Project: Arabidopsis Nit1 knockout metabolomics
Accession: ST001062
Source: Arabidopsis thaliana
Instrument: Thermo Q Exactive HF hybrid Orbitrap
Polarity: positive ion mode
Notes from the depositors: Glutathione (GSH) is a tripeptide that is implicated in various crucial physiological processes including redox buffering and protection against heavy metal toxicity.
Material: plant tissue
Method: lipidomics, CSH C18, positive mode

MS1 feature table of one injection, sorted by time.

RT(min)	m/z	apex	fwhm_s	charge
3.63	841.550	6.0e5	3	-
3.63	787.497	5.7e5	3	1
3.63	864.537	5.4e5	3	1
3.63	806.508	3.7e6	2	1
3.63	413.267	2.0e6	5	1
3.63	708.461	1.9e6	2	1
3.63	811.463	8.0e5	3	1
3.63	437.346	7.5e5	6	-
3.63	657.435	6.8e5	2	1
3.63	856.608	6.0e5	3	1
3.63	533.385	5.7e5	3	1
3.63	187.058	4.8e5	35	-
3.64	826.597	9.3e5	5	1
3.64	617.443	7.1e5	2	1
3.64	732.482	6.3e5	2	1
3.65	324.217	4.0e6	17	1
3.65	955.593	6.2e5	3	1
3.65	430.805	5.4e5	3	2
3.65	680.511	5.2e5	2	1
3.66	762.517	5.1e6	3	1
3.66	545.457	2.6e6	2	1
3.66	790.556	1.4e6	4	1
3.66	827.470	1.3e6	2	1
3.66	805.487	1.0e6	2	-
3.66	801.459	5.8e5	5	1
3.66	818.550	5.1e5	3	1
3.66	772.550	3.4e6	3	1
3.66	822.514	1.8e6	2	1
3.66	688.493	6.9e5	3	1
3.67	383.400	1.8e6	2	1
3.67	394.776	1.2e6	2	2
3.67	217.089	9.3e5	83	-
3.67	236.074	8.3e5	25	-
3.67	159.031	7.5e5	24	-
3.67	794.533	6.8e5	3	1
3.67	479.374	5.7e5	3	-
3.68	788.545	5.3e6	2	1
3.68	360.324	4.6e6	2	1
3.68	675.678	3.7e6	2	1
3.68	950.637	2.0e6	3	1
3.68	832.527	2.0e6	3	1
3.68	410.778	1.6e6	3	2
3.68	810.526	1.4e6	2	1
3.68	571.437	1.4e6	2	1
3.68	770.534	1.3e6	3	1
3.68	848.530	1.2e6	3	1
3.68	777.527	9.3e5	2	-
3.68	476.330	6.6e5	2	-
3.68	432.384	6.5e5	3	-
3.68	382.380	6.1e5	2	-
3.68	219.048	6.1e5	16	-
3.68	853.485	5.8e5	3	1
3.68	951.566	5.5e5	2	-
3.69	774.565	4.3e6	2	1
3.69	820.550	2.4e6	3	1
3.69	425.802	2.3e6	4	2
3.69	571.473	1.3e6	3	1
3.69	796.548	1.1e6	2	1
3.69	845.504	1.0e6	3	1
3.69	840.545	8.3e5	3	1
3.69	800.543	7.8e5	3	1
3.69	200.074	6.8e5	76	-
3.70	786.574	1.8e6	2	1
3.70	952.603	7.2e5	3	-
3.70	233.112	5.4e5	11	-
3.70	188.055	5.0e5	34	-
3.70	607.495	4.8e5	2	1
3.70	850.597	4.2e6	5	1
3.70	783.480	3.3e6	2	1
3.70	589.484	2.4e6	3	1
3.70	395.368	2.3e6	3	1
3.70	798.565	1.5e6	6	1
3.70	957.556	1.5e6	3	1
3.70	714.508	1.2e6	3	1
3.70	805.460	8.5e5	2	1
3.70	834.551	5.1e5	2	-
3.70	890.589	5.0e5	4	1
3.71	702.215	4.1e6	2	1
3.71	778.523	2.4e6	2	1
3.71	769.487	1.8e6	2	1
3.71	758.498	1.8e6	3	1
3.71	435.348	1.7e6	2	-
3.71	813.513	1.2e6	3	1
3.71	131.163	1.2e6	4	-
3.71	786.506	1.1e6	2	-
3.71	787.502	9.7e5	3	1
3.71	815.527	8.6e5	2	-
3.71	569.458	8.5e5	3	1
3.71	793.488	7.6e5	2	1
3.71	763.453	5.8e5	2	-
3.71	816.576	5.6e5	5	1
3.71	824.581	5.2e5	5	1
3.72	879.722	2.1e6	2	1
3.72	451.356	1.5e6	2	1
3.72	409.781	1.0e6	3	2
3.73	945.556	5.0e6	2	1
3.73	885.478	8.3e5	3	1
3.73	474.431	8.0e5	2	1
3.73	510.356	7.6e5	2	1
3.73	492.406	7.6e5	3	1
3.73	806.536	7.1e5	6	-
3.73	533.433	6.9e5	2	1
3.73	814.560	6.1e5	4	1
3.73	940.601	3.4e6	2	1
3.73	863.497	2.8e6	3	1
3.73	130.065	2.4e6	3	1
3.73	505.401	1.6e6	3	1
3.73	401.784	9.6e5	4	2
3.75	857.519	4.6e6	3	-
3.75	730.503	1.8e6	2	1
3.75	810.564	8.0e5	5	1
3.75	403.300	7.7e5	3	1
3.75	137.854	6.7e5	2	-
3.75	801.585	6.5e5	3	-
3.75	459.363	6.3e5	2	-
3.75	583.437	5.6e5	3	-
3.75	879.501	2.4e6	3	1
3.75	533.415	7.7e5	3	1
3.76	389.135	2.2e6	3	1
3.76	387.347	1.4e6	2	-
3.76	646.445	5.3e5	3	1
3.77	772.550	4.6e6	2	1
3.77	337.274	4.2e6	2	1
3.77	767.471	4.1e6	2	1
3.77	808.550	3.9e6	4	1
3.77	306.279	3.0e6	2	1
3.77	409.329	3.0e6	2	1
3.77	726.508	2.4e6	4	1
3.77	585.412	2.3e6	3	1
3.77	860.602	2.2e6	2	1
3.77	784.513	2.1e6	2	1
3.77	404.374	1.8e6	2	1
3.77	667.433	1.4e6	2	1
3.77	567.421	1.4e6	3	-
3.77	232.120	1.4e6	12	-
3.77	816.539	1.3e6	4	1
3.77	722.513	1.3e6	2	1
3.77	757.551	1.3e6	2	-
3.77	613.427	1.2e6	2	1
3.77	785.583	1.1e6	2	1
3.77	519.405	1.1e6	2	1
3.77	714.508	8.7e5	2	-
3.77	684.461	8.3e5	4	1
3.77	187.062	8.1e5	35	-
3.77	789.468	7.6e5	2	1
3.77	684.430	7.4e5	3	1
3.77	789.514	6.0e5	3	-
3.77	776.581	5.2e5	3	1
3.77	816.577	5.1e5	2	-
3.78	383.368	3.6e6	3	1
3.78	580.458	3.5e6	3	1
3.78	404.778	1.4e6	4	2
3.78	776.523	1.2e6	5	1
3.78	820.521	6.9e5	3	1
3.78	408.774	5.3e5	4	2
3.79	559.437	3.1e6	2	1
3.79	766.548	2.0e6	3	1
3.79	759.445	6.5e5	3	1
3.79	307.227	5.2e5	2	-
3.80	214.080	1.6e6	13	-
3.81	131.163	1.2e6	8	-
3.81	559.472	5.0e5	3	1
3.81	715.432	2.8e6	3	1
3.81	782.498	1.7e6	3	1
3.81	770.534	6.9e5	3	1
3.81	737.414	5.9e5	3	1
3.81	632.395	5.8e5	2	1
3.82	464.374	3.1e6	4	1
3.82	441.298	1.9e6	3	1
3.83	774.505	4.5e6	3	1
3.83	597.414	1.3e6	3	1
3.83	592.458	2.5e6	2	1
3.83	884.556	2.3e6	2	1
3.83	188.127	1.3e6	3	-
3.83	395.368	1.3e6	3	1
3.83	804.540	1.1e6	3	1
3.83	506.421	1.1e6	7	1
3.83	188.133	8.8e5	3	-
3.83	188.378	5.8e5	3	-
3.84	956.631	1.3e6	2	1
3.84	816.577	1.2e6	2	1
3.84	949.530	8.2e5	2	1
3.84	494.385	6.2e5	2	-
3.84	232.146	5.8e5	2	-
3.84	596.476	5.3e5	7	-
3.84	159.011	5.2e5	25	-
3.85	588.471	2.6e6	2	-
3.85	800.581	1.4e6	4	1
3.85	830.556	9.7e5	2	-
3.85	569.457	6.6e5	2	1
3.86	791.541	4.1e6	4	-
3.86	595.472	1.6e6	8	-
3.87	337.274	2.3e6	3	-
3.87	834.613	2.2e6	3	-
3.87	475.342	2.1e6	2	-
3.87	765.145	1.5e6	2	-
3.87	128.062	1.4e6	3	-
3.88	729.493	5.0e6	3	1
3.88	233.190	2.7e6	3	-
3.88	602.477	2.6e6	3	-
3.88	764.898	2.4e6	2	-
3.88	305.211	2.2e6	2	-
3.88	309.243	2.1e6	2	-
3.88	469.280	2.0e6	2	-
3.88	515.374	1.8e6	2	-
3.88	146.360	4.1e6	3	-
3.88	146.364	3.7e6	3	-
3.88	333.242	2.4e6	3	-
3.88	146.611	2.1e6	3	-
3.88	215.180	2.0e6	2	-
3.88	353.269	1.6e6	3	-
3.88	146.614	1.5e6	2	-
3.88	304.215	1.1e6	9	-
3.88	461.326	1.0e6	2	-
3.88	191.882	8.0e5	2	-
3.88	191.886	5.6e5	2	-
3.89	764.145	3.7e6	3	-
3.89	304.208	2.1e6	2	-
3.89	214.095	1.0e6	2	-
3.89	501.358	1.0e6	2	-
3.90	129.070	6.8e5	4	-
3.92	184.074	2.2e6	3	-
3.92	195.138	1.1e6	3	-
3.94	238.908	3.5e6	3	-
3.94	757.526	1.4e6	3	-
3.94	153.368	1.0e6	3	-
3.94	774.566	9.0e5	2	-
3.95	775.537	2.2e6	3	1
3.95	826.595	2.2e6	3	1
3.95	830.555	7.9e5	3	-
3.95	981.625	7.0e5	2	-
3.96	982.647	2.3e6	3	1
3.96	411.786	2.1e6	3	2
3.96	664.493	5.4e5	2	-
3.97	710.477	4.3e6	6	-
3.97	822.566	3.9e6	3	1
3.97	591.499	2.5e6	2	1
3.97	792.527	2.0e6	2	1
3.97	208.631	1.8e6	2	-
3.97	433.332	1.3e6	7	-
3.97	208.638	1.2e6	2	-
3.97	413.802	1.2e6	3	-
3.97	808.550	1.2e6	5	1
3.97	839.496	1.0e6	1	-
3.97	366.264	6.8e5	2	-
3.97	712.483	6.5e5	2	-
3.97	646.505	5.7e5	2	-
3.97	693.449	5.2e5	3	-
3.97	557.457	5.1e5	2	-
3.97	794.570	5.0e5	2	-
3.97	752.531	5.0e6	2	1
3.97	208.882	8.4e5	2	-
3.97	445.368	8.4e5	2	-
3.99	142.865	3.9e6	3	-
3.99	415.225	1.6e6	3	-
3.99	143.116	1.5e6	3	-
3.99	185.868	1.3e6	3	-
3.99	143.120	1.0e6	3	-
3.99	185.873	9.1e5	3	-
3.99	447.251	7.2e5	2	-
3.99	489.262	6.0e5	2	-
3.99	858.621	5.6e5	2	-
3.99	190.125	5.0e6	3	2
3.99	190.130	3.6e6	3	-
3.99	765.472	3.3e6	6	1
3.99	142.869	2.6e6	3	-
3.99	190.375	2.3e6	3	-
3.99	190.381	1.6e6	3	-
3.99	311.259	1.6e6	2	-
3.99	830.593	1.2e6	3	1
3.99	465.262	1.1e6	2	-
3.99	233.112	7.1e5	4	-
3.99	507.272	6.5e5	2	-
3.99	434.335	5.5e5	3	-
4.00	214.100	7.0e5	3	-
4.00	186.119	4.9e5	3	-
4.01	424.794	3.3e6	3	2
4.01	787.524	2.1e6	3	-
4.01	341.305	2.0e6	5	-
4.01	725.481	7.7e5	2	1
4.01	143.373	5.2e5	3	-
4.01	429.373	9.0e5	3	-
4.01	212.633	5.8e5	2	-
4.02	366.373	2.4e6	2	1
4.02	714.515	9.8e5	2	1
4.02	788.588	7.3e5	3	-
4.03	764.018	1.1e6	4	1
4.03	216.095	7.4e5	11	-
4.03	159.031	7.3e5	14	-
4.03	184.120	6.8e5	2	-
4.03	602.479	5.0e5	11	-
4.04	392.778	3.5e6	3	2
4.04	772.549	1.9e6	3	1
4.04	537.416	1.4e6	5	1
4.04	242.121	5.0e5	12	-
4.04	860.557	4.1e6	5	1
4.04	942.616	2.1e6	3	1
4.04	750.507	1.9e6	3	1
4.04	802.597	1.5e6	3	1
4.04	907.523	9.8e5	2	1
4.05	876.561	4.3e6	3	1
4.05	599.504	4.3e6	3	1
4.05	792.561	2.4e6	8	-
4.05	859.535	1.8e6	3	-
4.05	855.501	1.6e6	3	1
4.05	947.572	8.1e5	2	1
4.05	390.763	5.1e5	2	2
4.05	478.390	5.0e5	9	-
4.05	163.133	1.7e6	21	-
4.05	686.477	9.9e5	5	1
4.05	214.100	9.0e5	12	-
4.05	338.342	7.7e5	10	1
4.05	824.542	5.7e5	3	1
4.05	182.128	5.5e5	2	-
4.05	563.468	5.3e5	2	-
4.06	205.086	4.9e6	14	-
4.06	769.487	4.7e6	4	1
4.06	959.571	1.8e6	5	1
4.06	392.288	1.7e6	17	1
4.06	881.517	4.8e5	2	1
4.07	783.503	5.1e6	3	1
4.07	820.550	4.2e6	3	1
4.07	599.468	1.5e6	3	1
4.07	806.582	1.4e6	3	1
4.07	563.443	7.9e5	2	1
4.07	622.446	7.7e5	3	1
4.07	535.412	7.0e5	3	-
4.07	536.413	5.4e5	3	-
4.08	236.168	1.5e6	12	1
4.08	131.163	1.2e6	14	-
4.08	410.778	1.1e6	3	2
4.08	206.090	6.8e5	12	-
4.08	200.074	6.3e5	10	-
4.09	939.550	4.8e6	4	1
4.09	597.488	2.6e6	4	1
4.09	752.532	1.1e6	3	1
4.09	816.576	8.9e5	2	1
4.09	832.571	8.4e5	2	1
4.09	780.481	6.8e5	3	1
4.09	427.394	6.1e5	2	-
4.09	757.487	5.4e5	2	-
4.10	768.564	3.9e6	3	1
4.10	561.452	3.6e6	2	1
4.10	717.448	3.6e6	4	1
4.10	695.466	3.5e6	3	1
4.10	722.534	1.7e6	2	1
4.10	800.580	9.9e5	2	1
4.10	300.145	9.0e5	11	-
4.10	366.264	8.5e5	10	1
4.10	436.343	8.2e5	8	1
4.10	785.514	7.8e5	7	1
4.10	798.565	7.7e5	2	1
4.10	726.507	6.9e5	2	1
4.10	561.488	6.6e5	2	1
4.10	543.442	6.1e5	2	-
4.10	311.258	6.0e5	3	-
4.10	838.546	5.7e5	3	1
4.10	739.431	5.3e5	4	1
4.10	748.550	5.2e5	2	-
4.10	698.474	4.9e5	3	-
4.10	774.506	4.8e5	2	-
4.11	280.163	4.9e6	16	1
4.11	324.217	2.7e6	9	1
4.11	806.533	2.7e6	2	1
4.11	551.426	5.1e5	4	-
4.11	141.001	4.0e6	19	1
4.11	403.771	3.4e6	2	2
4.11	214.078	1.2e6	13	-
4.11	219.048	6.7e5	10	-
4.11	214.074	4.9e5	6	-
4.12	214.102	1.1e6	9	-
4.12	217.089	9.2e5	14	-
4.12	236.074	8.0e5	15	-
4.13	301.141	1.1e6	6	1
4.13	795.504	9.0e5	4	1
4.13	214.106	5.4e5	6	-
4.13	750.505	1.1e6	2	1
4.13	802.596	6.4e5	3	1
4.14	776.233	2.6e6	2	1
4.14	776.521	2.5e6	3	1
4.14	724.492	1.2e6	3	1
4.14	968.632	9.5e5	2	1
4.14	893.590	9.5e5	2	1
4.14	156.113	8.0e5	11	-
4.14	159.011	5.3e5	12	-
4.14	182.128	5.3e5	2	-
4.15	904.600	3.7e6	3	1
4.15	909.555	1.9e6	3	1
4.15	188.631	1.8e6	3	-
4.15	188.637	1.3e6	3	-
4.15	812.580	9.8e5	5	1
4.15	521.457	9.7e5	2	1
4.15	188.882	9.0e5	3	-
4.15	188.887	5.9e5	3	-
4.16	748.541	5.6e5	2	-
4.16	790.561	2.5e6	1	-
4.17	767.486	3.7e6	3	1
4.17	686.476	2.8e6	3	1
4.17	698.476	8.4e5	3	1
4.17	670.470	8.3e5	2	-
